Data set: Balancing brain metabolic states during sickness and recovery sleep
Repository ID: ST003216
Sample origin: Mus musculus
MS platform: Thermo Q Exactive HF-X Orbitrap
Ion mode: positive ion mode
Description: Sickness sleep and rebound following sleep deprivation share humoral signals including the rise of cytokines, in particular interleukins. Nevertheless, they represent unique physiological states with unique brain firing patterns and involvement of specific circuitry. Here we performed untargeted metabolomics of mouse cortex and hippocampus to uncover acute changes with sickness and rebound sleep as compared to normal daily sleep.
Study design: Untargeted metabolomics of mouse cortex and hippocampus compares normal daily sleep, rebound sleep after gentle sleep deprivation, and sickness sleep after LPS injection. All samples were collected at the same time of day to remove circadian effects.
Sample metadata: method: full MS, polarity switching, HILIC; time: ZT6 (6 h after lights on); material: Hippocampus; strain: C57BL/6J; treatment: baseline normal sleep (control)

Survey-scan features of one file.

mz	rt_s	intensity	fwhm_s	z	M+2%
297.0820	84	1.3e6	8	-	-
251.0466	84	4.3e5	8	-	-
199.0366	86	5.5e6	16	-	-
381.2971	86	3.2e6	21	-	-
878.5687	86	1.2e6	7	-	-
403.2321	86	1.1e6	7	-	-
634.4521	86	9.7e5	7	-	-
741.6396	86	9.4e5	8	-	-
678.4781	86	8.2e5	6	-	-
637.4679	86	7.9e5	12	-	-
549.4155	86	7.4e5	6	-	-
458.3212	86	6.8e5	8	-	-
502.3736	86	6.5e5	9	-	-
430.3884	86	6.1e5	11	-	-
834.6004	87	5.7e6	14	1	18
373.2947	87	1.6e6	13	-	-
440.4095	87	1.3e6	17	-	-
190.1465	87	9.8e5	12	-	-
571.4289	87	9.7e5	9	-	-
444.4405	87	9.0e5	12	-	-
590.4258	87	8.6e5	12	-	-
227.2004	87	8.5e5	7	-	-
774.6004	87	8.5e5	19	-	-
512.4149	87	7.5e5	11	-	-
415.3415	87	7.4e5	16	-	-
458.3470	87	7.4e5	7	-	-
87.0620	87	5.9e5	10	-	-
521.3266	87	5.4e5	6	-	-
600.4676	87	5.1e5	4	-	-
527.4019	87	4.8e5	4	-	-
331.2840	88	4.5e6	9	1	-
313.2735	88	4.0e6	10	-	-
285.2925	88	4.0e6	14	-	-
379.2839	88	3.8e6	12	1	-
312.3259	88	3.6e6	21	-	-
84.5086	88	2.3e6	13	-	-
223.0635	88	1.9e6	12	-	-
396.3105	88	1.6e6	14	-	-
455.2946	88	1.6e6	21	-	-
133.0640	88	1.6e6	8	-	-
854.5682	88	1.6e6	12	1	-
86.9505	88	1.3e6	12	-	-
830.5687	88	1.2e6	9	1	-
570.2821	88	1.1e6	12	-	-
546.3996	88	1.1e6	14	-	-
420.3102	88	1.0e6	8	-	-
403.2838	88	9.6e5	11	-	-
163.0753	88	9.6e5	25	-	-
556.4418	88	9.1e5	4	-	-
153.0910	88	8.7e5	28	-	-
532.3837	88	8.7e5	10	-	-
239.2368	88	8.6e5	20	-	-
615.4550	88	8.0e5	8	-	-
620.4364	88	7.7e5	7	-	-
84.6201	88	7.2e5	23	-	-
579.4267	88	7.2e5	11	-	-
667.4786	88	4.6e5	7	-	-
84.5078	89	3.8e6	14	-	-
348.3106	89	3.1e6	12	-	-
642.6023	89	3.1e6	11	1	-
95.0855	89	2.6e6	28	-	-
746.6051	89	2.6e6	14	1	-
432.2176	89	1.8e6	12	-	-
84.6193	89	1.3e6	13	-	-
287.3043	89	1.3e6	21	-	-
714.6044	89	1.3e6	13	-	-
190.1439	89	1.2e6	16	-	-
312.2530	89	1.2e6	16	-	-
103.0541	89	1.0e6	6	-	-
384.7718	89	8.9e5	4	-	-
576.4100	89	8.3e5	10	-	-
879.5720	89	7.9e5	11	-	-
95.0491	89	7.8e5	27	-	-
287.2364	89	7.4e5	18	-	-
402.3380	89	6.7e5	28	-	-
195.6402	89	6.1e5	7	-	-
415.1948	90	4.0e6	13	-	-
390.3209	90	2.8e6	13	-	-
415.2260	90	2.7e6	8	-	-
785.5877	90	2.0e6	13	-	-
780.5528	90	1.9e6	14	1	-
458.2341	90	1.8e6	17	1	-
299.2578	90	1.6e6	13	-	-
284.2777	90	1.4e6	17	-	-
285.2579	90	1.4e6	14	-	-
357.2996	90	1.3e6	20	-	-
746.5685	90	1.2e6	13	-	-
344.2216	90	1.1e6	11	-	-
424.3627	90	9.7e5	12	-	-
380.3367	90	8.6e5	6	-	-
279.2317	90	8.5e5	12	-	-
89.6172	90	8.0e5	13	-	-
468.3893	90	7.9e5	12	-	-
141.8953	90	7.5e5	19	-	-
86.9513	90	7.0e5	14	-	-
536.2111	90	6.5e5	23	-	-
72.0439	90	6.2e5	14	-	-
85.1263	90	6.1e5	16	-	-
145.1011	90	6.1e5	12	-	-
153.1274	90	5.3e5	12	-	-
397.2007	91	4.3e6	12	1	-
105.0699	91	4.0e6	14	-	-
295.1173	91	3.6e6	16	1	-
785.5849	91	2.7e6	8	-	-
71.3231	91	2.6e6	19	-	-
119.0834	91	2.5e6	14	-	-
104.0620	91	2.3e6	9	-	-
381.2017	91	2.2e6	17	1	-
706.5376	91	2.1e6	13	1	-
253.2524	91	1.4e6	9	-	-
316.2844	91	1.4e6	18	-	-
698.4987	91	1.3e6	21	-	-
263.2368	91	1.3e6	13	-	-
149.0597	91	1.0e6	16	-	-
141.8937	91	9.9e5	14	-	-
119.0960	91	9.6e5	17	-	-
221.1172	91	7.8e5	16	-	-
190.3971	91	7.2e5	8	-	-
340.3571	91	6.8e5	13	-	-
277.1069	91	6.7e5	13	-	-
190.3950	91	6.7e5	9	-	-
297.2618	91	5.8e5	11	-	-
792.5875	91	5.2e5	8	-	-
756.5536	91	4.7e5	8	-	-
270.2789	92	3.6e6	20	1	-
108.0578	92	2.7e6	14	-	-
118.0651	92	2.4e6	14	-	-
345.2745	92	2.4e6	12	-	-
108.0589	92	2.4e6	13	-	-
846.4412	92	2.1e6	10	1	-
71.3238	92	1.9e6	20	-	-
387.1929	92	1.6e6	11	-	-
356.2873	92	1.6e6	13	-	-
265.2524	92	1.5e6	17	-	-
518.2745	92	1.3e6	17	-	-
285.6938	92	1.2e6	11	-	-
276.2321	92	1.2e6	11	-	-
104.0531	92	1.1e6	14	-	-
111.0440	92	1.1e6	18	-	-
282.9058	92	1.0e6	11	-	-
382.3006	92	1.0e6	11	-	-
468.3445	92	9.3e5	20	-	-
804.5529	92	9.3e5	17	-	-
460.2690	92	8.3e5	18	-	-
313.3291	92	7.3e5	20	-	-
440.2111	92	7.2e5	7	-	-
108.3097	92	6.7e5	8	-	-
441.3378	92	6.6e5	20	-	-
238.9530	92	6.3e5	17	-	-
103.8012	93	5.7e6	13	-	-
103.8023	93	4.4e6	13	-	-
297.2899	93	3.9e6	18	-	-
300.2894	93	3.5e6	10	1	-
133.0647	93	2.8e6	11	-	-
98.9841	93	2.7e6	18	-	-
270.2427	93	2.3e6	12	-	-
117.0698	93	1.9e6	14	-	-
387.1800	93	1.7e6	16	-	-
104.0520	93	1.5e6	12	-	-
263.1276	93	1.3e6	13	-	-
316.2117	93	1.2e6	15	-	-
285.2607	93	1.1e6	19	-	-
81.0699	93	1.1e6	28	-	-
212.2009	93	1.1e6	10	-	-
453.3242	93	1.1e6	21	-	-
83.0491	93	1.0e6	8	-	-
132.0808	93	9.9e5	8	-	-
299.1486	93	9.3e5	13	-	-
125.0961	93	8.1e5	31	-	-
108.3087	93	7.6e5	13	-	-
151.1117	93	6.6e5	20	-	-
453.2593	93	6.0e5	9	-	-
149.1325	93	5.9e5	14	-	-
176.1068	93	5.6e5	6	-	-
631.3366	93	4.3e5	10	-	-
250.1801	95	3.0e6	12	-	-
441.2075	95	3.0e6	12	1	-
243.1828	95	2.4e6	11	-	-
285.2880	95	2.1e6	12	-	-
511.5194	95	1.8e6	9	1	-
254.2475	95	1.8e6	8	-	-
284.2684	95	1.5e6	9	-	-
129.0546	95	1.3e6	14	-	-
198.1852	95	1.2e6	17	-	-
314.2685	95	1.2e6	10	-	-
404.2064	95	1.1e6	14	-	-
72.0431	95	1.1e6	14	-	-
798.5318	95	9.3e5	13	-	-
242.2478	95	9.2e5	10	-	-
226.2164	95	8.2e5	9	-	-
553.5660	95	6.8e5	15	-	-
484.2301	95	6.5e5	8	-	-
214.2164	95	6.3e5	13	-	-
173.0961	95	5.9e5	11	-	-
99.0440	95	5.7e5	21	-	-
106.0651	95	5.2e5	7	-	-
284.3066	96	3.7e6	16	-	-
230.2113	96	3.6e6	10	-	-
244.1907	96	3.5e6	8	-	-
226.1800	96	3.3e6	10	-	-
296.2582	96	3.0e6	20	-	-
565.5663	96	1.7e6	16	1	-
415.2833	96	1.7e6	16	-	-
284.3189	96	1.5e6	8	-	-
703.5738	96	1.4e6	8	-	-
242.2114	96	1.4e6	12	-	-
298.3103	96	1.3e6	19	-	-
327.3278	96	1.2e6	21	-	-
435.2472	96	1.2e6	18	-	-
285.3387	96	1.1e6	11	-	-
530.3236	96	1.1e6	11	-	-
473.2641	96	9.7e5	11	-	-
142.1227	96	9.2e5	11	-	-
415.1840	96	8.6e5	8	-	-
133.1011	96	7.9e5	27	-	-
622.4074	96	7.9e5	12	-	-
215.1641	96	6.2e5	69	-	-
502.2801	96	6.1e5	18	-	-
220.1462	96	6.1e5	9	-	-
211.1693	96	5.2e5	16	-	-
184.1696	96	5.1e5	12	-	-
188.1645	97	3.2e6	11	-	-
200.2008	97	2.8e6	11	-	-
228.2321	97	2.4e6	16	-	-
214.1800	97	2.2e6	11	-	-
260.1856	97	1.7e6	11	-	-
503.2956	97	1.4e6	10	-	-
594.3763	97	1.0e6	11	-	-
139.1117	97	9.9e5	25	-	-
108.0888	97	9.5e5	13	-	-
115.0541	97	9.0e5	13	-	-
193.1587	97	9.0e5	7	-	-
294.2425	97	6.4e5	9	-	-
614.5715	97	5.5e5	8	-	-
210.1255	97	4.7e5	7	-	-
480.3080	98	3.3e6	13	1	-
464.3134	98	2.0e6	13	1	-
280.2636	98	1.6e6	11	-	-
564.3585	98	1.6e6	9	-	-
580.3605	98	1.4e6	15	-	-
361.2734	98	1.4e6	19	-	-
123.1168	98	1.1e6	28	-	-
292.1752	98	9.2e5	7	-	-
268.2717	98	8.5e5	17	-	-
298.2931	98	8.0e5	17	-	-
286.3099	98	7.6e5	11	-	-
121.1012	98	6.6e5	29	-	-
285.2937	99	4.0e6	8	-	-
520.3322	99	2.5e6	8	-	-
200.1645	99	1.5e6	15	-	-
343.3113	99	7.7e5	20	-	-
231.1702	99	7.3e5	6	-	-
249.2575	99	7.3e5	10	-	-
111.1168	99	6.5e5	65	-	-
257.2607	99	4.7e5	8	-	-
172.1696	99	4.3e5	7	-	-
502.2924	100	4.7e6	12	-	-
482.3237	100	2.2e6	13	1	-
344.3269	100	8.4e5	22	-	-
230.1749	100	6.4e5	9	-	-
361.3218	100	5.0e5	9	-	-
137.1325	100	4.9e5	6	-	-
728.5573	100	4.6e5	8	-	-
278.1600	100	4.5e5	7	-	-
476.3062	101	4.8e6	8	1	-
274.2012	101	1.5e6	7	-	-
123.0804	101	1.3e6	18	-	-
97.0648	101	8.5e5	16	-	-
326.3051	101	7.7e5	20	-	-
190.0498	101	7.5e5	18	-	-
183.1016	101	6.7e5	17	-	-
568.3394	102	4.1e6	10	1	-
550.3864	102	1.9e6	11	-	-
371.2272	102	1.6e6	7	-	-
448.3419	102	1.3e6	11	-	-
284.3120	102	1.0e6	23	-	-
428.3731	102	9.7e5	11	-	-
466.3293	102	6.6e5	15	-	-
169.0860	102	6.1e5	12	-	-
127.0753	102	5.0e5	69	-	-
836.5427	102	4.0e5	22	-	-
167.1066	102	3.4e5	6	-	-
206.1751	103	2.9e6	9	-	-
109.1012	103	2.5e6	27	-	-
220.1097	103	2.5e6	8	-	-
360.0603	103	9.6e5	9	-	-
415.2528	103	8.8e5	11	-	-
193.1336	103	6.8e5	16	-	-
169.1223	103	6.6e5	8	-	-
480.3448	103	6.5e5	7	-	-
204.1231	103	6.1e5	9	-	-
137.0962	103	5.1e5	10	-	-
572.3707	103	4.1e5	4	-	-
268.2633	103	4.0e5	7	-	-
131.0910	103	3.8e5	7	-	-
135.1015	105	3.2e6	69	-	-
327.2011	105	2.0e6	6	-	-
158.0965	105	2.0e6	8	-	-
122.0964	105	1.7e6	7	-	-
424.3417	105	1.3e6	8	-	-
186.1489	105	9.9e5	12	-	-
232.1907	105	9.8e5	7	-	-
127.1117	105	9.0e5	19	-	-
438.2978	105	8.2e5	11	-	-
260.2220	105	7.2e5	9	-	-
546.3553	105	6.3e5	7	-	-
130.5885	105	4.3e5	6	-	-
149.1172	105	3.9e5	300	-	-
398.3262	106	4.5e6	8	1	-
256.1308	106	2.6e6	6	-	-
158.1176	106	1.3e6	7	-	-
253.1545	106	7.3e5	32	-	-
230.2478	106	7.0e5	4	-	-
108.0808	106	6.2e5	8	-	-
104.1070	106	5.6e5	4	-	-
171.1379	106	5.1e5	15	-	-
130.5871	106	4.9e5	6	-	-
518.3216	106	4.9e5	7	-	-
120.0808	106	4.7e5	6	-	-
136.1121	106	4.7e5	9	-	-
213.1233	106	4.5e5	9	-	-
420.2589	107	4.6e6	7	1	-
300.2015	107	4.0e6	6	-	-
520.3403	107	3.9e6	7	1	-
184.0734	107	3.4e6	11	-	-
494.3240	107	3.3e6	6	-	-
283.1752	107	3.0e6	6	-	-
124.0832	107	1.9e6	6	-	-
482.3604	107	1.0e6	8	-	-
510.3551	107	9.3e5	7	-	-
109.0648	107	6.1e5	18	-	-
156.0807	107	5.7e5	6	-	-
130.1227	107	5.2e5	8	-	-
382.1991	107	3.5e5	9	-	-
446.1194	107	3.1e5	62	-	-
195.0877	108	5.1e6	7	-	-
344.2793	108	3.6e6	3	-	-
156.1384	108	3.6e6	15	-	-
256.1753	108	3.5e6	4	-	-
370.2949	108	2.9e6	6	-	-
185.1285	108	2.1e6	6	-	-
240.2322	108	2.0e6	4	-	-
166.0975	108	1.7e6	13	-	-
176.1281	108	1.5e6	4	-	-
144.0808	108	1.2e6	7	-	-
116.1069	108	1.1e6	9	-	-
155.1066	108	1.1e6	16	-	-
468.3086	108	1.1e6	4	-	-
186.1124	108	9.8e5	3	-	-
165.1135	108	9.1e5	8	-	-
313.1757	108	8.0e5	8	-	-
174.1125	108	7.5e5	4	-	-
230.1399	108	6.9e5	17	-	-
478.3289	108	6.5e5	6	-	-
155.0702	108	5.7e5	9	-	-
126.0550	108	4.9e5	6	-	-
157.1223	108	4.1e5	70	-	-
151.0754	108	3.5e5	13	-	-
195.1227	109	4.1e6	4	-	-
172.0968	109	2.3e6	4	-	-
158.0812	109	2.0e6	6	-	-
98.0713	109	1.7e6	6	-	-
202.1074	109	1.7e6	6	-	-
188.1282	109	1.7e6	4	-	-
170.1175	109	1.5e6	7	-	-
187.0965	109	1.5e6	4	-	-
148.0605	109	1.4e6	4	-	-
361.0444	109	1.4e6	3	-	-
200.1453	109	1.4e6	4	-	-
147.0652	109	1.1e6	6	-	-
189.1234	109	1.1e6	3	-	-
226.1073	109	1.0e6	10	-	-
106.0651	109	9.1e5	8	-	-
228.1228	109	8.1e5	3	-	-
151.0965	109	7.9e5	6	-	-
144.0656	109	7.7e5	4	-	-
198.1124	109	6.8e5	3	-	-
111.0804	109	6.6e5	27	-	-
84.0444	109	4.7e5	4	-	-
168.1231	109	4.5e5	4	-	-
188.0918	109	4.4e5	6	-	-
171.1017	109	4.0e5	4	-	-
95.0604	109	3.7e5	9	-	-
301.2930	109	3.6e5	7	-	-
326.3049	109	3.6e5	9	-	-
248.2219	110	1.8e6	8	-	-
160.0968	110	1.0e6	7	-	-
116.0706	110	8.3e5	13	-	-
130.0652	110	4.4e5	8	-	-
251.0466	110	3.6e5	30	-	-
194.1175	111	2.5e6	10	-	-
239.1058	111	1.5e6	5	-	-
212.0699	111	1.2e6	5	-	-
212.0998	111	1.2e6	7	-	-
212.1027	111	5.8e5	5	-	-
249.2575	111	4.4e5	21	-	-
212.0853	111	3.6e5	11	-	-
176.9712	112	3.2e6	10	-	-
101.0709	112	1.4e6	16	-	-
327.0077	112	6.1e5	67	-	-
